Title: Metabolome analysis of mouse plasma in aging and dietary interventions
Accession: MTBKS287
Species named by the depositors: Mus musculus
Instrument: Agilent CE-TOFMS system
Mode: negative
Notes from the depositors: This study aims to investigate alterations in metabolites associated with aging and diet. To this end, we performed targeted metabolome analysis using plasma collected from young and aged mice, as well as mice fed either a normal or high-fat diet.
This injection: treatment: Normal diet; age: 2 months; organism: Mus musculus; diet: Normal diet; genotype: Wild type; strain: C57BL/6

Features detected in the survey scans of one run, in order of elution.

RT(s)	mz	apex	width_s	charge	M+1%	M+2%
1211	58.847	4.2e3	7	-	-	-
1211	106.021	1.6e3	7	-	-	-
1212	59.945	7.5e3	4	-	-	-
1212	199.174	2.7e3	6	-	-	-
1212	120.842	2.6e3	7	-	-	-
1212	61.897	1.3e3	5	-	-	-
1212	60.238	6.0e3	5	-	-	-
1212	120.625	3.3e3	9	-	-	-
1212	62.094	1.3e3	5	-	-	-
1213	60.853	2.7e3	5	-	-	-
1213	61.609	1.6e3	5	-	-	-
1213	92.598	1.6e3	7	-	-	-
1214	60.686	3.2e3	6	-	-	-
1214	61.290	2.0e3	5	-	-	-
1215	61.947	1.4e3	7	-	-	-
1216	194.988	3.2e3	29	-	-	-
1216	144.990	2.5e3	4	-	-	-
1216	121.572	1.6e3	7	-	-	-
1217	123.993	1.7e3	25	-	-	-
1218	144.995	2.3e3	4	-	-	-
1219	118.653	1.6e3	4	-	-	-
1220	121.149	2.6e3	5	-	-	-
1220	344.976	1.6e3	73	-	-	-
1220	58.971	4.3e3	5	-	-	-
1220	58.891	4.1e3	5	-	-	-
1220	118.932	1.6e3	9	-	-	-
1220	61.828	1.4e3	5	-	-	-
1221	60.518	3.9e3	4	-	-	-
1221	61.276	2.1e3	7	-	-	-
1221	118.691	1.6e3	4	-	-	-
1221	682.026	1.5e3	11	-	-	-
1222	94.018	4.1e3	33	-	-	-
1222	120.600	3.4e3	7	-	-	-
1222	92.313	3.1e3	5	-	-	-
1223	61.655	1.6e3	12	-	-	-
1223	60.184	6.8e3	11	-	-	-
1223	134.047	2.4e3	4	-	-	-
1223	65.999	1.3e3	18	-	-	-
1224	60.930	2.5e3	7	-	-	-
1224	62.027	2.5e3	21	-	-	-
